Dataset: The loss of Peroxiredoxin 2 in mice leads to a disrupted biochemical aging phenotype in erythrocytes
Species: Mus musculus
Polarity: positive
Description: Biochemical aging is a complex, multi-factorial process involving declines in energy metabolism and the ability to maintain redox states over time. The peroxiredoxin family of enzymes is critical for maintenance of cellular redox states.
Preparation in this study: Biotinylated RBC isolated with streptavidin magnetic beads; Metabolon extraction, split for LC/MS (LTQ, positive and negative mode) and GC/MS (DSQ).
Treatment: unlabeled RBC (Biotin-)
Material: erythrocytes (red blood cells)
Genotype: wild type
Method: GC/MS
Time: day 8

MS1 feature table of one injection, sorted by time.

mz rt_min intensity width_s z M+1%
145.9 15.61 7.6e4 4 - -
190.2 15.61 7.4e4 4 - -
72.0 15.61 1.3e5 1 - -
146.6 15.62 2.7e5 1 - -
356.1 15.62 8.8e4 3 - -
223.1 15.62 6.5e4 3 - -
204.3 15.62 7.9e4 7 - -
97.4 15.63 7.5e4 3 - -
52.2 15.63 6.5e4 1 - -
267.1 15.63 2.1e5 6 - -
190.6 15.63 1.5e5 2 - -
204.9 15.63 9.2e4 6 - -
69.3 15.64 7.0e4 3 - -
342.6 15.64 1.1e5 2 - -
194.0 15.64 6.5e4 4 - -
197.2 15.65 1.0e5 3 - -
251.3 15.65 7.8e4 4 - -
145.4 15.65 6.9e4 4 - -
203.3 15.65 6.6e4 1 - -
179.1 15.66 7.3e4 3 - -
189.2 15.66 6.8e4 1 - -
194.2 15.66 6.4e4 2 - -
340.0 15.66 6.1e4 3 - -
117.1 15.67 8.7e4 1 - -
280.6 15.67 1.6e5 2 - -
55.1 15.67 7.7e4 4 - -
176.7 15.68 9.5e4 2 - -
129.1 15.68 6.9e4 1 - -
71.5 15.68 6.7e4 2 - -
119.1 15.68 1.0e5 2 - -
279.5 15.68 1.0e5 3 - -
97.1 15.68 6.9e4 2 - -
219.2 15.68 6.9e4 1 - -
222.1 15.68 6.9e4 2 - -
205.4 15.69 1.7e5 2 - -
135.1 15.69 1.5e5 8 - -
268.1 15.69 6.7e4 4 - -
295.1 15.69 6.4e4 7 - -
489.3 15.70 7.2e4 2 - -
325.0 15.71 2.2e5 8 - -
401.2 15.71 7.0e4 2 - -
295.3 15.71 6.9e4 2 1 23
317.2 15.71 6.5e4 2 - -
284.2 15.71 6.3e4 3 - -
204.8 15.71 1.1e5 3 - -
356.1 15.73 1.1e5 3 - -
177.1 15.73 9.6e4 4 - -
145.6 15.73 7.3e4 1 - -
250.1 15.73 7.3e4 1 - -
72.1 15.73 1.4e5 7 - -
103.0 15.73 8.2e4 1 - -
95.3 15.73 7.1e4 4 - -
149.1 15.73 1.1e5 3 - -
280.0 15.73 1.0e5 5 - -
71.6 15.73 6.2e4 2 - -
431.1 15.74 8.6e4 7 - -
279.1 15.74 6.7e4 4 - -
115.0 15.74 6.5e4 1 - -
266.2 15.74 8.5e4 2 - -
417.4 15.74 7.4e4 1 1 27
176.6 15.74 6.8e4 1 - -
133.3 15.75 1.6e5 3 - -
414.9 15.75 7.5e4 3 - -
357.5 15.75 6.7e4 1 - -
206.0 15.75 2.9e5 5 - -
190.3 15.75 8.6e4 6 - -
116.6 15.77 6.5e4 3 - -
118.4 15.77 6.3e4 1 - -
489.3 15.78 6.2e4 1 - -
119.1 15.78 8.6e4 2 - -
398.9 15.78 7.3e4 3 - -
195.2 15.78 9.6e4 4 - -
326.1 15.79 1.2e5 4 - -
430.4 15.79 8.7e4 1 - -
165.0 15.79 8.1e4 3 - -
125.3 15.79 6.4e4 1 - -
210.1 15.80 8.2e4 1 - -
91.1 15.80 7.2e4 1 - -
325.4 15.80 1.3e5 1 - -
280.5 15.81 2.7e5 2 - -
117.4 15.82 7.0e4 2 - -
279.1 15.82 6.4e4 5 - -
251.0 15.83 1.0e5 2 - -
149.0 15.83 1.0e5 2 - -
339.0 15.83 7.4e4 1 - -
429.1 15.83 2.0e5 2 - -
221.1 15.83 1.9e5 20 - -
249.0 15.83 1.3e5 3 - -
145.0 15.83 7.0e4 3 - -
204.8 15.84 1.2e5 2 - -
146.1 15.84 1.0e5 2 - -
326.2 15.85 7.2e4 1 - -
355.3 15.86 1.9e5 2 - -
250.2 15.86 7.2e4 2 - -
401.1 15.86 7.0e4 2 - -
253.1 15.87 9.3e4 1 - -
204.0 15.87 7.3e4 1 - -
72.3 15.88 2.9e5 2 - -
342.2 15.88 1.7e5 4 - -
269.1 15.88 8.0e4 4 - -
194.2 15.88 7.4e4 2 - -
340.4 15.88 7.2e4 2 - -
356.1 15.88 7.1e4 6 - -
163.2 15.89 6.4e4 3 - -
325.1 15.89 1.6e5 2 - -
251.2 15.89 1.1e5 2 - -
204.3 15.89 8.7e4 3 - -
132.4 15.89 8.4e4 1 - -
340.0 15.90 1.2e5 2 - -
222.7 15.90 8.1e4 3 - -
103.0 15.90 7.9e4 3 - -
131.2 15.90 1.0e5 1 - -
279.6 15.90 9.9e4 2 - -
115.2 15.90 6.4e4 4 - -
91.0 15.90 6.4e4 1 - -
86.9 15.90 6.2e4 1 - -
205.2 15.90 1.6e5 6 - -
95.2 15.90 9.9e4 2 - -
223.0 15.90 7.0e4 2 - -
415.1 15.91 1.1e5 4 1 42
146.3 15.92 8.0e4 2 - -
268.1 15.92 7.7e4 6 - -
77.1 15.92 8.1e4 2 - -
328.0 15.92 8.0e4 2 - -
430.3 15.93 8.7e4 1 - -
312.4 15.93 1.7e5 3 - -
194.0 15.93 6.9e4 2 - -
129.1 15.93 1.2e5 3 - -
97.0 15.93 7.9e4 3 - -
399.0 15.93 7.2e4 3 - -
72.2 15.94 1.7e5 3 - -
280.1 15.94 1.2e5 3 - -
239.0 15.94 8.9e4 3 - -
313.2 15.94 7.3e4 3 - -
219.1 15.94 7.3e4 3 - -
310.0 15.95 1.1e5 1 - -
67.1 15.95 7.9e4 2 - -
310.4 15.95 1.0e5 3 - -
197.2 15.95 9.4e4 5 - -
117.2 15.95 7.6e4 2 - -
179.0 15.95 8.7e4 4 - -
69.0 15.95 7.5e4 1 - -
355.4 15.96 1.1e5 2 - -
57.2 15.96 8.7e4 3 - -
249.1 15.96 1.1e5 3 - -
190.3 15.96 8.0e4 2 - -
103.0 15.96 7.4e4 1 - -
340.2 15.96 7.3e4 3 - -
132.2 15.97 7.8e4 2 - -
121.1 15.97 6.2e4 3 - -
399.1 15.97 8.6e4 1 - -
340.7 15.97 2.0e5 2 - -
192.1 15.97 1.3e5 4 - -
310.9 15.97 7.7e4 1 - -
431.2 15.98 7.4e4 5 - -
148.2 15.98 1.3e5 2 - -
205.4 15.98 1.2e5 2 - -
279.5 15.98 1.0e5 2 - -
162.9 15.98 9.7e4 1 - -
294.8 15.99 6.4e4 2 - -
253.1 15.99 9.1e4 3 - -
145.2 15.99 8.0e4 1 - -
210.1 15.99 7.5e4 1 - -
95.1 16.00 9.5e4 2 - -
190.0 16.00 8.9e4 1 - -
69.2 16.00 7.0e4 3 - -
163.2 16.00 6.9e4 2 - -
134.1 16.00 6.7e4 2 - -
297.4 16.00 7.2e4 1 - -
312.7 16.00 7.1e4 2 - -
309.4 16.00 6.1e4 3 - -
89.1 16.01 6.7e4 2 - -
105.1 16.01 6.1e4 1 - -
328.2 16.02 1.1e5 1 - -
189.3 16.02 7.0e4 2 - -
146.4 16.02 1.4e5 1 - -
430.4 16.02 9.7e4 3 - -
266.2 16.02 7.5e4 3 - -
162.9 16.02 6.4e4 1 - -
269.0 16.03 7.6e4 2 - -
97.1 16.03 7.0e4 4 - -
196.8 16.03 6.9e4 2 - -
145.5 16.04 6.4e4 2 - -
428.9 16.04 1.4e5 2 - -
325.1 16.05 1.6e5 3 - -
357.5 16.05 6.4e4 1 - -
354.8 16.05 1.5e5 3 - -
194.1 16.05 8.0e4 3 - -
203.2 16.06 6.7e4 2 - -
415.1 16.06 1.0e5 6 - -
340.0 16.06 6.9e4 3 - -
355.2 16.07 2.5e5 3 - -
72.3 16.07 2.0e5 2 - -
264.9 16.07 1.2e5 1 - -
204.3 16.07 8.2e4 4 - -
190.5 16.07 1.1e5 3 - -
78.2 16.07 7.2e4 4 - -
96.9 16.07 6.8e4 3 - -
81.0 16.07 6.5e4 3 - -
489.1 16.08 6.7e4 1 - -
132.6 16.08 1.1e5 1 - -
203.7 16.08 9.5e4 1 - -
269.1 16.08 7.6e4 1 - -
95.2 16.08 7.4e4 3 - -
279.2 16.08 7.1e4 2 - -
95.7 16.09 1.4e5 2 - -
326.0 16.09 1.1e5 2 - -
210.2 16.09 6.4e4 3 - -
356.2 16.10 7.8e4 4 - -
121.1 16.10 6.6e4 3 - -
206.1 16.10 2.8e5 17 - -
146.3 16.10 1.0e5 4 - -
221.3 16.10 8.6e4 2 - -
279.9 16.10 6.6e4 2 - -
219.2 16.10 6.1e4 2 - -
324.6 16.12 1.2e5 3 - -
194.3 16.12 8.6e4 2 - -
195.1 16.12 6.5e4 4 - -
311.1 16.12 6.1e4 4 - -
72.3 16.12 1.7e5 1 - -
190.1 16.12 9.7e4 1 - -
77.1 16.12 6.9e4 1 - -
71.7 16.13 8.0e4 9 - -
197.2 16.13 7.7e4 2 - -
190.7 16.14 2.3e5 2 - -
401.1 16.14 7.4e4 2 - -
343.1 16.14 1.8e5 2 - -
431.1 16.14 7.2e4 1 - -
265.0 16.15 1.1e5 3 - -
266.2 16.15 9.0e4 4 - -
194.1 16.15 7.3e4 3 - -
179.1 16.15 6.7e4 2 - -
146.0 16.15 7.6e4 1 - -
223.2 16.15 6.3e4 3 - -
279.2 16.15 6.2e4 2 - -
251.0 16.16 8.0e4 2 - -
96.9 16.16 7.1e4 5 - -
415.0 16.16 1.4e5 2 - -
249.0 16.16 1.2e5 6 - -
165.3 16.16 7.2e4 1 - -
283.1 16.17 2.3e5 7 - -
163.0 16.17 9.7e4 1 - -
132.3 16.17 8.8e4 4 - -
253.1 16.17 7.5e4 2 - -
114.9 16.17 7.1e4 2 - -
340.7 16.17 2.3e5 2 - -
280.3 16.17 1.4e5 1 - -
218.9 16.18 6.5e4 2 - -
81.1 16.18 7.4e4 2 - -
165.1 16.18 6.4e4 4 - -
250.2 16.19 6.9e4 2 - -
72.4 16.20 2.9e5 1 - -
133.0 16.20 2.1e5 1 - -
327.0 16.20 2.0e5 2 - -
195.2 16.20 8.9e4 1 - -
102.7 16.20 6.6e4 3 - -
268.1 16.21 8.2e4 2 - -
210.2 16.21 6.6e4 6 - -
266.2 16.22 7.1e4 3 - -
177.2 16.23 9.2e4 2 - -
206.2 16.24 2.8e5 6 - -
265.1 16.24 1.5e5 2 - -
430.2 16.24 9.4e4 3 - -
105.1 16.24 6.2e4 4 - -
71.2 16.24 7.5e4 3 - -
85.2 16.24 6.7e4 1 - -
210.0 16.25 9.2e4 1 - -
131.0 16.25 6.2e4 4 - -
177.0 16.25 1.0e5 3 - -
163.1 16.25 9.0e4 6 - -
356.1 16.25 8.2e4 1 - -
204.2 16.25 7.5e4 4 - -
280.0 16.26 1.5e5 3 - -
97.1 16.26 8.6e4 3 - -
190.3 16.26 7.2e4 5 - -
429.9 16.27 6.2e4 3 - -
325.0 16.27 1.3e5 3 - -
249.1 16.27 8.5e4 5 - -
401.0 16.27 6.7e4 1 - -
96.8 16.28 7.6e4 3 - -
279.4 16.28 6.8e4 5 - -
91.1 16.29 7.2e4 3 - -
204.7 16.29 1.1e5 3 - -
430.7 16.29 6.2e4 2 - -
145.1 16.29 8.3e4 2 - -
415.1 16.29 8.2e4 5 - -
253.1 16.29 7.7e4 2 - -
134.6 16.30 7.8e4 3 - -
219.1 16.30 6.6e4 2 - -
179.1 16.30 9.7e4 2 - -
197.2 16.30 8.1e4 5 - -
220.9 16.31 1.0e5 1 - -
132.0 16.32 6.3e4 3 - -
249.0 16.32 9.7e4 3 - -
269.2 16.32 9.5e4 1 - -
340.2 16.32 8.8e4 7 - -
78.1 16.32 7.3e4 1 - -
115.0 16.32 6.3e4 2 - -
119.1 16.33 1.0e5 2 - -
95.1 16.33 7.3e4 2 - -
428.5 16.33 6.2e4 2 - -
344.2 16.33 6.1e4 2 - -
205.6 16.33 2.0e5 3 - -
132.7 16.33 1.6e5 2 - -
146.5 16.34 1.2e5 2 - -
210.1 16.34 9.3e4 2 - -
117.1 16.34 8.4e4 8 - -
430.2 16.34 1.1e5 2 - -
280.3 16.34 2.2e5 2 - -
357.1 16.34 6.5e4 1 - -
279.0 16.35 7.0e4 1 - -
284.1 16.35 6.4e4 3 - -
91.1 16.35 6.1e4 2 - -
134.9 16.36 9.7e4 2 - -
160.9 16.36 6.9e4 1 - -
205.1 16.36 1.5e5 2 - -
96.8 16.36 7.5e4 5 - -
204.0 16.37 1.0e5 2 - -
149.1 16.37 9.9e4 2 - -
250.1 16.37 6.4e4 3 - -
219.0 16.37 6.1e4 3 - -
176.9 16.38 8.9e4 1 - -
97.2 16.38 8.6e4 3 - -
96.1 16.38 2.5e5 2 - -
190.0 16.38 6.8e4 2 - -
95.5 16.39 1.0e5 2 - -
342.6 16.39 9.4e4 3 - -
69.1 16.39 6.4e4 3 - -
339.2 16.39 6.3e4 2 - -
162.9 16.39 7.3e4 2 - -
55.1 16.40 6.3e4 4 - -
121.2 16.40 6.2e4 2 - -
74.1 16.40 2.3e5 11 - -
129.1 16.40 1.6e5 1 - -
204.5 16.40 9.0e4 4 - -
131.1 16.40 8.5e4 3 - -
326.2 16.40 8.2e4 2 - -
284.1 16.41 8.3e4 1 - -
190.2 16.41 7.6e4 2 - -
401.1 16.41 6.6e4 4 - -
97.2 16.41 6.5e4 4 - -
179.3 16.41 6.5e4 1 - -
343.1 16.41 1.5e5 6 - -
357.2 16.41 8.1e4 1 - -
195.2 16.41 7.5e4 1 - -
57.2 16.41 6.8e4 1 - -
209.8 16.41 6.3e4 2 - -
178.2 16.42 7.9e4 1 - -
71.3 16.42 7.5e4 2 - -
221.3 16.42 1.3e5 3 - -
249.1 16.42 8.7e4 5 - -
283.6 16.42 7.2e4 3 - -
279.0 16.43 6.6e4 1 - -
430.9 16.43 6.6e4 4 1 37
428.8 16.43 8.5e4 1 - -
162.9 16.43 7.5e4 1 - -
145.2 16.44 7.1e4 1 - -
210.1 16.44 8.1e4 1 - -
177.1 16.44 1.2e5 3 - -
489.3 16.44 6.6e4 2 - -
279.5 16.45 1.0e5 3 - -
340.3 16.45 8.5e4 5 - -
72.4 16.46 2.8e5 1 - -
221.9 16.46 6.7e4 2 - -
89.0 16.46 7.4e4 1 - -
280.2 16.47 1.4e5 1 - -
135.1 16.47 1.2e5 2 - -
96.4 16.47 8.4e4 3 - -
189.7 16.47 6.2e4 1 - -
179.1 16.47 1.0e5 1 - -
357.2 16.47 7.3e4 3 - -
55.2 16.47 6.8e4 1 - -
221.2 16.48 2.0e5 4 - -
118.6 16.48 6.9e4 4 - -
252.1 16.48 6.2e4 2 - -
203.1 16.49 6.9e4 1 - -
96.0 16.49 2.4e5 8 - -
325.0 16.49 1.7e5 5 - -
355.3 16.49 1.5e5 2 - -
95.4 16.50 7.9e4 2 - -
132.2 16.50 6.7e4 1 - -
269.1 16.50 6.6e4 5 - -
204.4 16.51 8.4e4 3 - -
295.2 16.51 7.2e4 3 - -
401.0 16.51 6.9e4 4 - -
222.1 16.51 9.7e4 1 - -
149.1 16.51 9.0e4 2 - -
401.4 16.51 7.0e4 2 - -
55.1 16.51 8.6e4 1 - -
197.2 16.51 7.2e4 2 - -
178.1 16.52 8.8e4 1 - -
121.1 16.52 8.2e4 1 - -
416.2 16.52 7.2e4 1 - -
265.9 16.52 6.8e4 1 - -
204.8 16.53 1.1e5 2 - -
220.6 16.53 9.8e4 2 - -
356.2 16.53 8.4e4 3 - -
357.1 16.53 6.5e4 2 - -
205.1 16.53 1.4e5 5 - -
135.3 16.53 7.2e4 2 - -
